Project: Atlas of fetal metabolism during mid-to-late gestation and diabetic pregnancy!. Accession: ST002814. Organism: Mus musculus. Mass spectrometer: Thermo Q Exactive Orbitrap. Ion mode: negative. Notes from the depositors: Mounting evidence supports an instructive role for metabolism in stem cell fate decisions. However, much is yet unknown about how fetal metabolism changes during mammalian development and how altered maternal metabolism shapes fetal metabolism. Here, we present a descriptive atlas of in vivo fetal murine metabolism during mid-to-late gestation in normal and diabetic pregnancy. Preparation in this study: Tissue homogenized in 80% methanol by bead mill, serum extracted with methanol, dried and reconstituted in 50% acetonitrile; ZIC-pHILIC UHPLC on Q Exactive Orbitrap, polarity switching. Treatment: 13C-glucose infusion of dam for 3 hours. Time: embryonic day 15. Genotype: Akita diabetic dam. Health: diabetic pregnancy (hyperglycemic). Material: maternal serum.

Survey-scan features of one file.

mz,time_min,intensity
116.9269,12.01,5.1e5
96.9585,12.01,4.2e5
237.1232,12.01,3.8e5
145.0784,12.01,1.9e5
145.1415,12.01,1.6e5
145.0493,12.01,1.5e5
241.0849,12.01,1.4e5
145.0907,12.01,1.3e5
146.0938,12.01,1.2e5
345.0582,12.01,9.6e4
356.1845,12.01,7.6e4
306.0753,12.01,6.6e4
191.0861,12.01,6.2e4
423.0354,12.01,6.2e4
427.0064,12.01,5.8e4
351.1813,12.01,5.3e4
191.0273,12.01,5.3e4
154.0604,12.01,5.1e4
278.9194,12.01,4.8e4
267.0354,12.01,4.7e4
118.0493,12.01,4.1e4
447.0071,12.01,3.7e4
327.0481,12.01,3.5e4
201.0632,12.01,3.5e4
413.1391,12.01,3.5e4
321.0583,12.01,3.4e4
476.1435,12.01,3.3e4
445.0170,12.01,3.2e4
479.2758,12.01,3.1e4
245.0223,12.01,3.0e4
145.1106,12.01,3.0e4
191.0341,12.01,2.4e4
287.0284,12.01,2.2e4
188.0916,12.01,1.8e4
293.0779,12.01,1.8e4
156.0651,12.01,1.7e4
192.0931,12.01,1.6e4
286.9328,12.01,1.6e4
141.0654,12.01,1.5e4
459.1404,12.01,1.3e4
341.0437,12.01,1.3e4
226.1072,12.01,1.2e4
194.9044,12.07,2.4e5
145.1165,12.07,1.7e5
191.0478,12.07,8.3e4
117.9270,12.07,5.1e4
191.0110,12.07,4.7e4
349.0295,12.07,3.1e4
435.1217,12.07,2.5e4
524.9831,12.07,2.4e4
344.0618,12.07,2.2e4
535.1262,12.07,2.1e4
457.0179,12.07,2.0e4
504.9836,12.07,1.8e4
196.8930,12.07,1.8e4
440.8701,12.07,1.7e4
397.0389,12.07,1.7e4
595.0935,12.07,1.7e4
417.1530,12.07,1.6e4
192.0125,12.07,1.4e4
361.0816,12.07,1.4e4
236.1725,12.07,1.3e4
185.1169,12.07,1.2e4
291.0540,12.12,7.8e4
190.9912,12.12,5.7e4
223.0866,12.12,4.6e4
381.0875,12.12,2.8e4
367.0402,12.12,2.4e4
455.1257,12.12,2.1e4
260.9089,12.12,1.9e4
338.8852,12.12,1.7e4
118.9253,12.12,1.4e4
192.9100,12.12,1.4e4
195.9043,12.18,3.8e4
191.0309,12.18,2.5e4
466.9988,12.18,2.4e4
389.0223,12.18,2.0e4
301.0640,12.18,1.6e4
448.9883,12.18,1.5e4
184.9342,12.23,3.9e4
272.9912,12.23,2.3e4
182.9736,12.29,3.6e4
126.0544,12.29,1.6e4
221.1809,12.29,1.3e4
363.1724,12.34,7.8e4
319.2085,12.34,4.1e4
173.0933,12.34,3.2e4
439.1667,12.34,2.4e4
293.0529,12.34,2.1e4
387.1117,12.34,2.1e4
461.1493,12.34,2.0e4
447.1541,12.34,1.9e4
159.0648,12.34,1.6e4
391.0391,12.34,1.4e4
341.1902,12.40,2.7e5
184.9873,12.40,4.3e4
493.3191,12.40,3.4e4
184.9520,12.40,2.9e4
537.2828,12.40,1.9e4
357.1642,12.40,1.7e4
145.1217,12.40,1.3e4
453.0298,12.40,1.3e4
475.0120,12.40,1.3e4
521.3252,12.45,4.0e5
271.0803,12.45,2.0e5
178.0583,12.45,1.2e5
384.1907,12.45,1.2e5
543.3072,12.45,1.2e5
183.0268,12.45,1.0e5
445.1914,12.45,9.8e4
373.0643,12.45,8.5e4
695.4369,12.45,7.7e4
156.0762,12.45,6.9e4
467.1732,12.45,6.8e4
565.2891,12.45,6.4e4
667.4308,12.45,5.5e4
355.0539,12.45,5.1e4
717.4185,12.45,3.4e4
583.3253,12.45,3.1e4
641.2845,12.45,2.7e4
547.1752,12.45,2.0e4
104.9985,12.45,2.0e4
407.1514,12.45,1.9e4
435.1678,12.45,1.4e4
406.1721,12.45,1.4e4
405.1665,12.45,1.3e4
450.0451,12.45,1.3e4
293.0621,12.51,1.7e5
391.1785,12.51,1.4e5
174.1004,12.51,1.3e5
257.0856,12.51,1.1e5
211.0588,12.51,7.8e4
173.1104,12.51,5.9e4
385.1705,12.51,5.6e4
619.3024,12.51,4.9e4
489.1549,12.51,3.4e4
558.3012,12.51,3.2e4
251.0930,12.51,2.8e4
347.0679,12.51,2.5e4
173.1335,12.51,2.4e4
273.0599,12.51,2.3e4
580.2832,12.51,2.3e4
251.0517,12.51,2.2e4
569.1572,12.51,1.7e4
629.1235,12.51,1.6e4
529.1647,12.51,1.5e4
173.1157,12.51,1.4e4
354.0574,12.51,1.3e4
235.0776,12.56,1.6e5
279.0675,12.56,1.1e5
173.0435,12.56,7.9e4
173.0769,12.56,7.7e4
451.0414,12.56,5.8e4
173.1646,12.56,5.4e4
138.9859,12.56,4.7e4
455.0125,12.56,3.3e4
377.0356,12.56,3.1e4
475.1601,12.56,2.9e4
190.9497,12.56,2.9e4
295.0414,12.56,2.9e4
485.0239,12.56,2.2e4
372.0681,12.56,2.1e4
395.0460,12.56,2.0e4
309.0357,12.56,1.4e4
169.0852,12.56,1.4e4
321.0837,12.56,1.4e4
173.1359,12.56,1.3e4
329.0702,12.56,1.3e4
88.0024,12.56,1.3e4
473.0228,12.56,1.3e4
146.0443,12.56,1.3e4
182.9875,12.62,1.2e5
182.8979,12.62,1.1e5
301.0494,12.62,7.0e4
362.1465,12.62,4.8e4
184.8927,12.62,3.7e4
182.9994,12.62,2.4e4
317.0231,12.62,2.1e4
476.9945,12.62,2.0e4
417.0281,12.62,1.6e4
407.0472,12.62,1.5e4
371.0388,12.62,1.3e4
137.9896,12.62,1.2e4
887.3026,12.68,3.0e4
184.9682,12.68,2.1e4
199.9524,12.73,2.5e4
191.0490,12.78,2.8e4
380.9040,12.78,2.8e4
182.9818,12.78,2.6e4
191.0273,12.78,1.7e4
200.9496,12.78,1.3e4
137.0340,12.78,1.3e4
383.2121,12.84,6.0e4
361.2303,12.84,4.6e4
317.8725,12.84,3.1e4
302.9269,12.84,2.1e4
355.2060,12.84,2.1e4
405.1939,12.84,1.6e4
187.1460,12.84,1.2e4
112.9357,12.90,4.2e5
209.1005,12.90,1.8e5
249.0934,12.90,3.9e4
307.0779,12.90,3.4e4
114.9314,12.90,3.3e4
285.0958,12.90,3.3e4
293.0832,12.90,2.6e4
242.9601,12.90,2.4e4
163.9859,12.90,2.1e4
315.0648,12.90,2.0e4
398.2061,12.90,2.0e4
196.9744,12.90,1.8e4
192.0740,12.90,1.7e4
225.0746,12.90,1.7e4
188.1160,12.90,1.7e4
170.0917,12.90,1.5e4
379.9074,12.90,1.3e4
182.8955,12.95,9.6e4
182.9550,12.95,8.6e4
197.9564,12.95,5.3e4
185.0246,12.95,2.9e4
387.0799,12.95,1.2e4
259.9195,13.01,2.6e4
182.9268,13.01,2.0e4
94.9914,13.06,1.4e5
164.9824,13.06,3.9e4
182.9791,13.06,3.5e4
190.9885,13.06,3.0e4
160.9680,13.06,2.8e4
184.8949,13.06,2.2e4
221.9347,13.06,1.2e4
198.9528,13.12,2.1e5
258.9199,13.12,1.4e5
186.9640,13.12,1.7e4
264.9427,13.12,1.5e4
241.9639,13.12,1.4e4
301.9303,13.12,1.3e4
275.9341,13.18,3.7e4
300.9093,13.18,1.4e4
236.9091,13.18,1.3e4
278.9274,13.18,1.2e4
276.9306,13.24,1.3e5
254.9806,13.24,1.1e5
182.8978,13.24,1.1e5
238.9857,13.24,2.0e4
288.9861,13.24,1.5e4
136.9605,13.29,3.6e4
260.9282,13.29,3.6e4
219.9386,13.29,3.5e4
360.8866,13.29,2.5e4
319.8976,13.29,2.1e4
260.9167,13.29,1.3e4
400.8592,13.29,1.3e4
298.9123,13.35,1.5e5
220.9349,13.35,1.1e5
257.9236,13.35,4.2e4
277.9302,13.35,2.5e4
94.9914,13.41,1.9e5
183.0293,13.41,9.6e4
358.8788,13.41,3.8e4
300.9019,13.41,1.9e4
378.8782,13.41,1.4e4
320.8945,13.47,6.7e4
118.9499,13.47,6.3e4
280.9019,13.47,3.6e4
398.8709,13.47,2.4e4
360.8674,13.47,1.6e4
321.8937,13.47,1.3e4
182.9350,13.59,1.3e5
182.8961,13.59,1.1e5
297.9160,13.59,4.2e4
94.9689,13.59,2.5e4
336.8970,13.64,8.0e4
260.8726,13.70,1.9e5
398.8225,13.70,1.4e5
183.0270,13.70,1.2e5
118.9406,13.70,6.3e4
282.8544,13.70,4.6e4
420.8046,13.70,4.1e4
198.9074,13.70,2.6e4
358.8362,13.70,2.4e4
358.8486,13.70,2.4e4
378.8417,13.70,1.8e4
471.9592,13.70,1.7e4
442.7865,13.70,1.7e4
342.8634,13.70,1.6e4
135.9434,13.70,1.6e4
276.8464,13.70,1.6e4
240.8946,13.70,1.5e4
322.8468,13.70,1.4e4
335.9006,13.76,2.7e4
380.8309,13.76,2.1e4
234.9125,13.76,1.8e4
79.9554,13.76,1.3e4
510.8736,13.82,1.4e4
340.8384,13.88,1.8e5
158.9238,13.88,1.3e5
362.8206,13.88,6.1e4
252.9232,13.88,4.6e4
486.9434,13.88,2.8e4
384.8026,13.88,1.8e4
356.8125,13.88,1.7e4
270.0069,13.88,1.6e4
551.9252,13.88,1.6e4
460.7977,13.88,1.3e4
272.8822,13.93,3.0e4
438.8149,13.93,1.8e4
94.9914,13.99,2.7e5
183.0271,13.99,1.1e5
357.0256,13.99,1.6e4
297.1517,13.99,1.2e4
182.9415,14.05,1.7e4
411.0881,14.11,2.2e4
180.9507,14.11,1.8e4
478.7886,14.11,1.4e4
196.9275,14.17,3.0e4
286.0121,14.17,2.1e4
343.0620,14.17,2.0e4
266.0095,14.22,1.2e4
95.0034,14.29,2.0e4
190.9905,14.29,1.4e4
206.0454,14.35,1.1e5
184.9515,14.40,2.7e4
214.9383,14.40,1.7e4
182.8980,14.46,1.1e5
190.9488,14.46,1.2e4
94.9819,14.52,1.4e4
94.9914,14.58,3.6e5
312.9024,14.58,1.9e4
496.8347,14.58,1.4e4
182.8957,14.64,9.3e4
252.9434,14.64,2.5e4
114.9500,14.64,1.8e4
120.0109,14.70,2.7e4
94.9690,14.70,2.6e4
388.8902,14.70,1.9e4
330.9121,14.70,1.4e4
250.0356,14.76,9.1e4
232.9235,14.76,8.3e4
194.9387,14.76,4.4e4
329.9231,14.76,4.1e4
408.8887,14.76,2.2e4
354.9024,14.76,1.7e4
430.8171,14.76,1.6e4
310.9009,14.76,1.3e4
94.9914,14.81,4.0e5
406.9007,14.81,1.6e5
168.0485,14.81,4.9e4
234.9312,14.81,2.0e4
251.9461,14.87,3.2e4
484.8774,14.87,1.4e4
198.9656,14.87,1.3e4
182.8975,14.93,1.2e5
392.8617,14.93,7.6e4
184.9312,14.93,4.0e4
235.9524,14.93,2.4e4
236.9203,14.93,2.3e4
154.9707,14.93,2.0e4
256.9148,14.93,1.6e4
156.9473,14.93,1.4e4
215.0460,14.93,1.4e4
492.8610,14.93,1.3e4
233.9230,14.93,1.2e4
250.9466,14.99,3.0e5
182.9364,14.99,1.2e5
170.9954,14.99,6.6e4
330.9205,14.99,2.5e4
430.8717,14.99,2.5e4
352.8945,14.99,2.1e4
330.8583,14.99,1.8e4
316.8813,14.99,1.6e4
372.9134,14.99,1.5e4
408.8999,14.99,1.2e4
172.9688,15.05,2.4e5
311.1676,15.05,2.4e4
328.9237,15.10,2.7e5
154.9582,15.10,5.7e4
182.9795,15.10,3.4e4
498.8249,15.10,3.0e4
436.8684,15.10,1.3e4
182.9905,15.17,1.2e5
184.9867,15.17,4.0e4
156.9535,15.17,2.4e4
174.9164,15.17,1.9e4
232.9357,15.17,1.5e4
393.8610,15.17,1.5e4
198.9481,15.17,1.5e4
94.9821,15.17,1.4e4
174.9532,15.23,5.3e4
436.8249,15.23,3.4e4
416.8310,15.23,2.4e4
255.9176,15.23,2.2e4
270.8921,15.23,2.0e4
258.9024,15.23,1.5e4
232.9483,15.23,1.3e4
307.9938,15.23,1.3e4
94.9914,15.28,4.6e5
314.8847,15.28,1.8e5
183.0268,15.28,1.1e5
182.8953,15.28,8.8e4
332.8949,15.28,7.0e4
